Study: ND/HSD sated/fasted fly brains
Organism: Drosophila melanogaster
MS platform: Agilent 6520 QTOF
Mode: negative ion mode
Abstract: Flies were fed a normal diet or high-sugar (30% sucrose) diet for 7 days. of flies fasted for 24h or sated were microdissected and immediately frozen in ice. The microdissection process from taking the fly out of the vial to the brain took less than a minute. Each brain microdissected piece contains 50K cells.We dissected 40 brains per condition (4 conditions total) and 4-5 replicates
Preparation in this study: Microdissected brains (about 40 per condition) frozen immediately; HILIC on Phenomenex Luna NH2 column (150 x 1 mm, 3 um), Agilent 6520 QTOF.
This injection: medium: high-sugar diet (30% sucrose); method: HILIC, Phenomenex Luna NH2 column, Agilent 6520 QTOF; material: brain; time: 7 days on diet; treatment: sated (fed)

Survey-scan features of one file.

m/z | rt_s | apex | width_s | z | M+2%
545.457 | 102 | 1.5e3 | 8 | - | -
350.305 | 102 | 1.4e3 | 11 | - | -
543.465 | 102 | 1.3e3 | 4 | - | -
590.495 | 102 | 7.8e2 | 4 | - | -
569.482 | 102 | 6.9e2 | 11 | - | -
631.555 | 102 | 6.7e2 | 4 | - | -
391.254 | 103 | 2.1e3 | 8 | - | -
546.456 | 103 | 1.8e3 | 7 | 1 | -
570.471 | 103 | 1.5e3 | 7 | - | -
348.228 | 103 | 1.3e3 | 6 | - | -
585.506 | 103 | 1.3e3 | 5 | 1 | -
247.047 | 103 | 1.3e3 | 7 | - | -
338.267 | 103 | 1.1e3 | 10 | - | -
129.092 | 103 | 1.1e3 | 13 | - | -
473.281 | 103 | 8.9e2 | 16 | - | -
334.309 | 103 | 7.7e2 | 6 | - | -
352.319 | 103 | 7.5e2 | 10 | - | -
616.515 | 103 | 7.2e2 | 11 | - | -
321.221 | 103 | 7.0e2 | 4 | - | -
404.306 | 104 | 1.3e3 | 6 | - | -
669.161 | 104 | 1.0e3 | 14 | - | -
830.605 | 105 | 1.8e3 | 6 | - | -
832.610 | 105 | 1.2e3 | 5 | - | -
239.061 | 105 | 1.2e3 | 14 | - | -
412.341 | 105 | 7.3e2 | 9 | - | -
704.462 | 106 | 1.9e3 | 8 | 1 | 40
659.476 | 106 | 1.8e3 | 5 | - | -
812.542 | 106 | 1.7e3 | 32 | - | -
804.576 | 106 | 1.6e3 | 9 | 1 | 64
828.577 | 106 | 1.4e3 | 6 | 1 | -
802.556 | 106 | 1.2e3 | 8 | 1 | -
657.463 | 106 | 1.2e3 | 5 | - | -
691.974 | 106 | 1.0e3 | 111 | - | -
350.240 | 106 | 1.0e3 | 6 | - | -
352.245 | 106 | 1.0e3 | 9 | - | -
215.139 | 106 | 8.4e2 | 7 | - | -
313.077 | 106 | 7.3e2 | 13 | - | -
732.511 | 106 | 6.7e2 | 5 | - | -
374.290 | 107 | 1.9e3 | 31 | - | -
671.464 | 107 | 1.8e3 | 33 | 1 | -
758.563 | 107 | 1.2e3 | 7 | - | -
762.528 | 107 | 1.2e3 | 12 | - | -
878.555 | 107 | 1.0e3 | 25 | 1 | 58
782.562 | 107 | 8.5e2 | 33 | - | -
401.271 | 107 | 7.6e2 | 17 | - | -
675.481 | 107 | 7.5e2 | 8 | - | -
669.453 | 107 | 7.3e2 | 8 | - | -
786.526 | 107 | 7.3e2 | 17 | - | -
671.469 | 108 | 1.3e3 | 12 | 1 | 104
693.450 | 108 | 1.2e3 | 12 | - | -
721.472 | 108 | 1.1e3 | 6 | - | -
578.343 | 108 | 8.3e2 | 7 | - | -
694.444 | 108 | 6.9e2 | 7 | - | -
780.547 | 108 | 6.4e2 | 31 | - | -
582.344 | 109 | 1.4e3 | 6 | - | -
722.479 | 109 | 9.6e2 | 21 | - | -
796.543 | 109 | 8.6e2 | 16 | - | -
876.545 | 109 | 7.2e2 | 21 | - | -
698.485 | 110 | 2.0e3 | 23 | - | -
141.016 | 110 | 1.8e3 | 28 | - | -
393.210 | 110 | 1.2e3 | 6 | - | -
852.537 | 110 | 1.1e3 | 31 | 1 | -
826.543 | 110 | 8.8e2 | 17 | - | -
285.047 | 110 | 7.0e2 | 12 | - | -
784.577 | 110 | 6.7e2 | 10 | - | -
686.484 | 111 | 1.8e3 | 7 | - | -
661.521 | 111 | 1.7e3 | 13 | - | -
176.982 | 111 | 1.4e3 | 25 | - | -
631.490 | 111 | 1.4e3 | 8 | - | -
681.300 | 111 | 1.3e3 | 8 | 1 | -
723.492 | 111 | 1.2e3 | 37 | 1 | -
233.045 | 111 | 1.2e3 | 30 | - | -
826.529 | 111 | 1.1e3 | 18 | 1 | -
576.491 | 111 | 9.5e2 | 30 | - | -
545.452 | 111 | 8.4e2 | 11 | - | -
824.538 | 111 | 8.3e2 | 11 | - | -
416.301 | 111 | 7.9e2 | 5 | - | -
701.523 | 111 | 7.9e2 | 7 | - | -
364.219 | 111 | 7.3e2 | 9 | - | -
293.173 | 111 | 7.1e2 | 16 | - | -
409.208 | 111 | 6.9e2 | 8 | - | -
679.316 | 112 | 1.4e3 | 11 | 1 | -
685.527 | 112 | 9.4e2 | 16 | - | -
770.562 | 112 | 8.5e2 | 16 | - | -
844.938 | 112 | 7.9e2 | 9 | - | -
618.517 | 112 | 7.1e2 | 9 | - | -
831.602 | 112 | 6.5e2 | 24 | - | -
473.276 | 113 | 1.0e3 | 9 | - | -
855.553 | 113 | 6.5e2 | 15 | - | -
596.333 | 114 | 1.4e3 | 27 | 1 | -
731.566 | 114 | 1.3e3 | 23 | - | -
568.499 | 114 | 1.0e3 | 30 | - | -
177.041 | 114 | 9.8e2 | 46 | - | -
720.489 | 114 | 8.5e2 | 5 | - | -
743.238 | 114 | 7.4e2 | 15 | - | -
677.531 | 114 | 6.3e2 | 11 | - | -
654.579 | 115 | 1.5e3 | 7 | - | -
711.310 | 115 | 6.9e2 | 6 | - | -
594.506 | 115 | 6.5e2 | 10 | - | -
388.815 | 115 | 6.3e2 | 49 | - | -
850.494 | 116 | 6.7e2 | 17 | - | -
696.458 | 117 | 1.1e3 | 10 | - | -
338.267 | 117 | 1.1e3 | 5 | - | -
94.981 | 117 | 7.8e2 | 42 | - | -
655.576 | 118 | 6.8e2 | 27 | - | -
654.588 | 119 | 1.2e3 | 11 | - | -
704.459 | 119 | 7.1e2 | 7 | - | -
208.932 | 119 | 6.4e2 | 8 | - | -
219.174 | 120 | 1.8e3 | 9 | - | -
210.916 | 120 | 1.8e3 | 26 | - | -
702.544 | 120 | 1.6e3 | 11 | - | -
122.967 | 120 | 1.4e3 | 23 | - | -
655.586 | 120 | 9.2e2 | 10 | - | -
352.323 | 120 | 7.7e2 | 12 | - | -
637.585 | 120 | 7.5e2 | 20 | 1 | -
412.277 | 120 | 6.6e2 | 7 | - | -
156.949 | 121 | 1.3e3 | 18 | - | -
545.459 | 121 | 1.1e3 | 10 | - | -
176.929 | 121 | 1.1e3 | 41 | - | -
165.037 | 121 | 9.5e2 | 14 | - | -
653.587 | 121 | 8.7e2 | 26 | - | -
315.270 | 121 | 8.0e2 | 27 | - | -
316.246 | 121 | 7.5e2 | 17 | - | -
770.570 | 121 | 7.4e2 | 22 | - | -
796.560 | 121 | 7.3e2 | 18 | - | -
813.550 | 121 | 7.0e2 | 22 | - | -
358.286 | 121 | 7.0e2 | 12 | - | -
618.525 | 121 | 6.7e2 | 9 | - | -
225.186 | 121 | 6.4e2 | 4 | - | -
711.306 | 122 | 1.8e3 | 23 | 1 | -
562.518 | 122 | 1.2e3 | 5 | - | -
134.972 | 122 | 1.2e3 | 36 | - | -
534.489 | 122 | 1.0e3 | 24 | - | -
543.461 | 122 | 9.8e2 | 12 | - | -
804.567 | 122 | 9.4e2 | 26 | - | -
721.475 | 122 | 8.9e2 | 23 | - | -
416.305 | 122 | 8.9e2 | 17 | - | -
577.561 | 122 | 8.5e2 | 20 | - | -
311.241 | 122 | 8.5e2 | 11 | - | -
200.128 | 122 | 7.6e2 | 10 | - | -
368.318 | 122 | 7.6e2 | 22 | - | -
732.541 | 122 | 7.4e2 | 7 | - | -
254.905 | 122 | 7.0e2 | 16 | - | -
176.063 | 123 | 1.7e3 | 9 | - | -
524.276 | 123 | 1.5e3 | 26 | 1 | -
138.941 | 123 | 1.4e3 | 40 | - | -
795.569 | 123 | 1.4e3 | 13 | - | -
364.358 | 123 | 1.3e3 | 22 | - | -
546.462 | 123 | 1.3e3 | 5 | - | -
355.170 | 123 | 1.3e3 | 16 | - | -
188.936 | 123 | 9.5e2 | 19 | - | -
549.536 | 123 | 9.4e2 | 16 | - | -
201.125 | 123 | 9.1e2 | 38 | - | -
724.504 | 123 | 8.7e2 | 13 | - | -
386.255 | 123 | 8.3e2 | 36 | - | -
254.957 | 123 | 6.9e2 | 7 | - | -
540.273 | 123 | 6.6e2 | 21 | - | -
277.225 | 124 | 2.0e3 | 24 | - | -
508.475 | 124 | 1.5e3 | 25 | - | -
613.542 | 124 | 1.2e3 | 29 | - | -
854.557 | 124 | 9.8e2 | 32 | - | -
382.243 | 124 | 8.1e2 | 7 | - | -
428.339 | 124 | 7.7e2 | 19 | - | -
786.587 | 124 | 7.2e2 | 7 | - | -
249.028 | 124 | 6.7e2 | 14 | - | -
734.408 | 124 | 6.6e2 | 11 | - | -
554.513 | 124 | 6.5e2 | 14 | - | -
598.510 | 125 | 2.0e3 | 16 | - | -
756.566 | 125 | 1.6e3 | 29 | 1 | 90
700.500 | 125 | 1.5e3 | 17 | 1 | -
362.208 | 125 | 1.1e3 | 11 | - | -
402.309 | 125 | 1.0e3 | 9 | - | -
394.220 | 125 | 9.6e2 | 31 | - | -
672.470 | 125 | 8.5e2 | 29 | - | -
784.577 | 125 | 8.4e2 | 19 | - | -
431.150 | 125 | 7.6e2 | 5 | - | -
225.181 | 125 | 6.7e2 | 6 | - | -
675.487 | 125 | 6.7e2 | 18 | - | -
510.486 | 125 | 6.6e2 | 17 | - | -
342.250 | 126 | 1.4e3 | 24 | - | -
388.272 | 126 | 1.3e3 | 11 | - | -
447.138 | 126 | 1.2e3 | 13 | - | -
654.580 | 126 | 1.1e3 | 18 | - | -
446.200 | 126 | 1.1e3 | 23 | - | -
284.274 | 126 | 1.0e3 | 19 | - | -
507.489 | 126 | 9.9e2 | 16 | - | -
529.462 | 126 | 8.3e2 | 27 | - | -
363.225 | 126 | 8.2e2 | 28 | - | -
194.154 | 126 | 7.8e2 | 11 | - | -
239.060 | 126 | 7.7e2 | 11 | - | -
675.502 | 126 | 7.6e2 | 6 | - | -
616.513 | 126 | 7.4e2 | 28 | - | -
178.087 | 127 | 1.5e3 | 19 | - | -
350.239 | 127 | 1.5e3 | 8 | - | -
570.469 | 127 | 1.4e3 | 15 | - | -
328.250 | 127 | 1.4e3 | 20 | - | -
389.263 | 127 | 1.2e3 | 10 | - | -
334.309 | 127 | 1.1e3 | 29 | - | -
215.140 | 127 | 9.3e2 | 16 | - | -
674.483 | 127 | 8.3e2 | 38 | - | -
858.583 | 127 | 8.0e2 | 12 | - | -
188.942 | 127 | 7.6e2 | 10 | - | -
135.012 | 127 | 7.3e2 | 6 | - | -
359.220 | 127 | 6.9e2 | 12 | - | -
158.127 | 127 | 6.5e2 | 7 | - | -
308.223 | 128 | 1.9e3 | 32 | - | -
575.491 | 128 | 1.6e3 | 30 | - | -
543.464 | 128 | 1.1e3 | 12 | - | -
375.209 | 128 | 1.1e3 | 26 | - | -
725.511 | 128 | 1.1e3 | 35 | - | -
834.587 | 128 | 1.0e3 | 19 | 1 | -
590.494 | 128 | 9.3e2 | 28 | - | -
204.912 | 128 | 8.7e2 | 34 | - | -
806.569 | 128 | 8.6e2 | 13 | 1 | -
352.318 | 128 | 8.2e2 | 9 | - | -
762.536 | 128 | 7.6e2 | 19 | - | -
856.569 | 128 | 7.0e2 | 18 | - | -
860.605 | 128 | 6.5e2 | 11 | - | -
337.210 | 128 | 6.5e2 | 10 | - | -
219.175 | 129 | 1.9e3 | 16 | - | -
324.230 | 129 | 1.7e3 | 17 | - | -
310.304 | 129 | 1.4e3 | 10 | - | -
832.592 | 129 | 1.2e3 | 18 | - | -
830.607 | 129 | 9.5e2 | 12 | - | -
549.533 | 129 | 8.0e2 | 8 | - | -
697.479 | 130 | 2.0e3 | 13 | - | -
795.559 | 130 | 8.8e2 | 8 | - | -
759.570 | 130 | 7.1e2 | 28 | - | -
833.583 | 130 | 6.3e2 | 12 | - | -
330.224 | 131 | 1.7e3 | 22 | - | -
350.303 | 131 | 1.2e3 | 23 | - | -
334.233 | 131 | 1.2e3 | 18 | - | -
302.283 | 131 | 1.1e3 | 31 | - | -
338.267 | 131 | 1.1e3 | 10 | - | -
409.210 | 131 | 9.7e2 | 20 | - | -
316.241 | 131 | 9.5e2 | 9 | - | -
256.238 | 131 | 9.5e2 | 24 | - | -
614.541 | 131 | 9.0e2 | 18 | - | -
562.519 | 131 | 8.9e2 | 12 | - | -
270.878 | 131 | 7.1e2 | 10 | - | -
545.455 | 132 | 9.5e2 | 9 | - | -
704.464 | 132 | 8.5e2 | 18 | - | -
567.541 | 132 | 8.1e2 | 9 | - | -
135.010 | 132 | 7.8e2 | 11 | - | -
379.219 | 133 | 1.5e3 | 22 | - | -
402.313 | 133 | 1.1e3 | 6 | - | -
349.231 | 133 | 8.4e2 | 32 | - | -
284.280 | 133 | 8.3e2 | 13 | - | -
352.247 | 134 | 9.8e2 | 25 | - | -
659.495 | 134 | 9.3e2 | 9 | - | -
446.206 | 134 | 9.1e2 | 13 | - | -
176.981 | 134 | 8.7e2 | 27 | - | -
199.167 | 135 | 1.4e3 | 24 | - | -
247.045 | 135 | 1.3e3 | 28 | - | -
355.165 | 135 | 1.2e3 | 10 | - | -
309.298 | 135 | 1.2e3 | 22 | - | -
324.235 | 135 | 1.1e3 | 11 | - | -
291.216 | 135 | 7.9e2 | 10 | - | -
386.182 | 135 | 6.9e2 | 15 | - | -
701.514 | 135 | 6.8e2 | 8 | - | -
215.143 | 135 | 6.8e2 | 9 | - | -
380.219 | 136 | 1.4e3 | 32 | - | -
248.974 | 136 | 1.3e3 | 14 | - | -
395.217 | 136 | 1.3e3 | 22 | - | -
187.113 | 136 | 6.7e2 | 13 | - | -
407.195 | 136 | 6.6e2 | 7 | - | -
334.234 | 137 | 1.1e3 | 13 | - | -
188.937 | 137 | 7.2e2 | 12 | - | -
321.214 | 137 | 7.1e2 | 17 | - | -
316.249 | 138 | 7.9e2 | 4 | - | -
401.270 | 139 | 7.7e2 | 7 | - | -
200.129 | 140 | 8.1e2 | 12 | - | -
362.211 | 143 | 1.4e3 | 22 | - | -
355.169 | 143 | 1.1e3 | 17 | - | -
210.915 | 143 | 1.1e3 | 10 | - | -
366.229 | 144 | 1.2e3 | 16 | 1 | -
270.882 | 144 | 1.1e3 | 14 | - | -
386.190 | 144 | 7.5e2 | 8 | - | -
330.221 | 145 | 1.8e3 | 24 | 1 | -
293.227 | 145 | 1.7e3 | 9 | - | -
170.118 | 145 | 1.5e3 | 37 | - | -
346.214 | 145 | 1.3e3 | 15 | - | -
374.290 | 145 | 1.2e3 | 10 | - | -
379.220 | 145 | 1.2e3 | 8 | - | -
544.454 | 145 | 9.2e2 | 4 | - | -
302.279 | 145 | 9.1e2 | 11 | - | -
352.241 | 145 | 8.6e2 | 11 | - | -
422.158 | 145 | 7.3e2 | 17 | - | -
365.231 | 145 | 6.8e2 | 12 | - | -
423.153 | 146 | 1.5e3 | 11 | - | -
156.947 | 146 | 1.2e3 | 21 | - | -
149.001 | 146 | 6.7e2 | 11 | - | -
605.997 | 147 | 7.8e2 | 31 | - | -
326.233 | 147 | 7.4e2 | 10 | - | -
185.154 | 147 | 7.0e2 | 27 | - | -
994.027 | 147 | 6.4e2 | 17 | - | -
364.226 | 148 | 1.7e3 | 8 | - | -
168.962 | 148 | 1.5e3 | 15 | - | -
237.096 | 148 | 1.2e3 | 7 | - | -
687.541 | 148 | 1.1e3 | 26 | 1 | -
310.299 | 148 | 8.2e2 | 6 | - | -
158.124 | 148 | 8.1e2 | 29 | - | -
158.085 | 148 | 7.7e2 | 11 | - | -
199.152 | 149 | 1.9e3 | 6 | - | -
155.946 | 149 | 1.9e3 | 12 | - | -
337.211 | 149 | 8.7e2 | 17 | - | -
387.260 | 149 | 7.4e2 | 11 | - | -
138.020 | 149 | 6.5e2 | 15 | - | -
232.924 | 150 | 1.6e3 | 14 | - | -
129.091 | 150 | 1.4e3 | 22 | - | -
200.132 | 150 | 8.8e2 | 11 | - | -
409.307 | 150 | 7.2e2 | 7 | - | -
115.076 | 151 | 1.7e3 | 33 | - | -
212.075 | 151 | 1.7e3 | 21 | - | -
336.897 | 151 | 1.2e3 | 11 | - | -
968.992 | 151 | 1.2e3 | 11 | - | -
292.890 | 151 | 9.7e2 | 10 | - | -
161.028 | 151 | 9.7e2 | 18 | - | -
688.531 | 151 | 6.7e2 | 12 | - | -
352.856 | 151 | 6.5e2 | 28 | - | -
171.138 | 152 | 2.1e3 | 106 | - | -
691.974 | 152 | 1.2e3 | 33 | - | -
211.132 | 152 | 1.0e3 | 5 | - | -
1034.989 | 152 | 1.0e3 | 30 | - | -
1016.985 | 152 | 8.3e2 | 19 | - | -
270.879 | 152 | 8.1e2 | 7 | - | -
333.138 | 152 | 7.5e2 | 13 | - | -
369.242 | 153 | 1.9e3 | 7 | - | -
121.030 | 153 | 1.6e3 | 15 | - | -
159.084 | 153 | 1.6e3 | 13 | - | -
179.074 | 153 | 1.5e3 | 8 | - | -
482.327 | 153 | 1.3e3 | 9 | - | -
258.919 | 153 | 8.8e2 | 15 | - | -
237.100 | 153 | 7.9e2 | 5 | - | -
153.043 | 154 | 6.7e2 | 11 | - | -
727.994 | 155 | 1.3e3 | 22 | - | -
940.003 | 155 | 9.9e2 | 17 | - | -
827.987 | 155 | 8.9e2 | 13 | - | -
849.599 | 155 | 7.7e2 | 9 | - | -
725.511 | 155 | 7.5e2 | 8 | - | -
822.579 | 156 | 2.0e3 | 8 | 1 | -
699.495 | 156 | 1.8e3 | 8 | 1 | -
136.015 | 156 | 1.5e3 | 13 | - | -
151.150 | 156 | 1.0e3 | 11 | - | -
802.560 | 156 | 1.0e3 | 6 | 1 | -
806.578 | 156 | 9.4e2 | 5 | - | -
855.979 | 156 | 8.9e2 | 17 | - | -
706.989 | 156 | 8.5e2 | 20 | - | -
784.577 | 156 | 6.8e2 | 10 | - | -
279.161 | 156 | 6.5e2 | 6 | - | -
278.174 | 157 | 1.6e3 | 6 | - | -
697.482 | 157 | 1.6e3 | 11 | - | -
766.524 | 157 | 1.5e3 | 9 | 1 | -
671.467 | 157 | 1.5e3 | 9 | 1 | -
804.577 | 157 | 1.3e3 | 7 | - | -
812.546 | 157 | 1.3e3 | 8 | 1 | -
762.530 | 157 | 1.2e3 | 6 | - | -
723.499 | 157 | 1.1e3 | 6 | - | -
673.479 | 157 | 1.1e3 | 8 | - | -
317.219 | 157 | 9.2e2 | 7 | - | -
832.593 | 157 | 9.1e2 | 5 | - | -
754.542 | 157 | 7.7e2 | 6 | - | -
757.562 | 157 | 6.6e2 | 9 | - | -
136.018 | 158 | 1.7e3 | 8 | - | -
838.560 | 158 | 1.3e3 | 7 | 1 | -
756.569 | 158 | 1.2e3 | 11 | - | -
695.462 | 158 | 1.0e3 | 10 | 1 | -
183.149 | 158 | 1.0e3 | 11 | - | -
852.540 | 158 | 9.2e2 | 10 | 1 | -
401.299 | 158 | 6.4e2 | 6 | - | -
230.094 | 159 | 1.4e3 | 9 | - | -
92.027 | 159 | 1.1e3 | 10 | - | -
854.554 | 159 | 7.5e2 | 11 | - | -
826.535 | 159 | 6.5e2 | 5 | 1 | -
504.307 | 160 | 1.2e3 | 5 | - | -
1031.979 | 160 | 1.1e3 | 23 | - | -
480.309 | 160 | 1.0e3 | 6 | - | -
724.504 | 160 | 9.0e2 | 8 | - | -
261.061 | 160 | 8.9e2 | 7 | - | -
526.315 | 160 | 8.9e2 | 7 | - | -
794.007 | 160 | 7.2e2 | 17 | - | -
437.261 | 160 | 7.0e2 | 5 | - | -
319.152 | 160 | 6.7e2 | 11 | - | -
584.354 | 161 | 1.8e3 | 7 | - | -
528.290 | 161 | 1.6e3 | 6 | - | -
409.235 | 161 | 1.5e3 | 6 | - | -
407.221 | 161 | 1.4e3 | 7 | - | -
616.328 | 161 | 1.4e3 | 6 | - | -
588.296 | 161 | 1.2e3 | 7 | - | -
530.297 | 161 | 1.1e3 | 5 | - | -
590.313 | 161 | 1.1e3 | 6 | - | -
614.312 | 161 | 1.0e3 | 5 | - | -
576.324 | 161 | 8.2e2 | 7 | - | -
133.050 | 161 | 7.1e2 | 9 | - | -
333.131 | 161 | 6.3e2 | 14 | - | -
558.320 | 162 | 8.2e2 | 7 | - | -
280.415 | 162 | 7.6e2 | 9 | - | -
388.817 | 162 | 7.5e2 | 20 | - | -
373.113 | 163 | 1.5e3 | 7 | - | -
337.329 | 163 | 9.3e2 | 7 | - | -
